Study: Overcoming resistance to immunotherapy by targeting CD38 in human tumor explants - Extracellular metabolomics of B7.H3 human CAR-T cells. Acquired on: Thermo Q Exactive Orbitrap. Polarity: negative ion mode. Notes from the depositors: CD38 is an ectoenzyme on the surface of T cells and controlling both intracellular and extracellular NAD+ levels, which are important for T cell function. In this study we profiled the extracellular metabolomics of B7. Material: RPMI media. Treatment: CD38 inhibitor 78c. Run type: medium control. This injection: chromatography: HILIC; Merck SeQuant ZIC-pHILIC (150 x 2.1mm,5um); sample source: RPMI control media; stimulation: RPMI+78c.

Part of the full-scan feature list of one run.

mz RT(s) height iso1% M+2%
194.041 258 2.9e5 - -
154.998 259 1.5e6 9 -
353.049 259 8.5e5 - -
232.924 259 6.2e5 - -
365.089 259 3.3e5 - -
482.158 259 3.0e5 - -
285.024 260 1.3e6 11 -
169.098 260 4.0e5 - -
75.009 262 1.9e6 - -
306.985 262 3.7e5 - -
544.177 262 3.2e5 - -
141.067 264 2.3e6 10 -
463.117 264 1.0e6 - -
103.003 264 9.3e5 - -
438.133 264 7.3e5 - -
345.065 264 5.3e5 - -
685.202 264 4.5e5 - -
215.056 264 3.7e5 - -
160.061 264 3.3e5 - -
96.009 264 2.5e5 - -
87.008 265 1.4e6 - -
408.105 265 7.4e5 23 -
474.172 265 7.2e5 24 -
218.563 265 4.4e5 - -
224.056 265 3.6e5 - -
184.061 265 3.5e5 - -
112.051 266 2.5e6 - -
230.132 266 7.4e5 - -
132.012 266 4.2e5 - -
477.099 266 3.5e5 - -
360.156 266 3.4e5 - -
193.061 266 2.8e5 - -
188.986 266 2.7e5 - -
351.076 266 2.7e5 - -
138.075 266 2.6e5 - -
277.017 267 1.2e6 14 -
374.087 267 6.7e5 - -
188.062 267 5.4e5 - -
455.075 267 4.9e5 32 -
118.038 267 4.5e5 - -
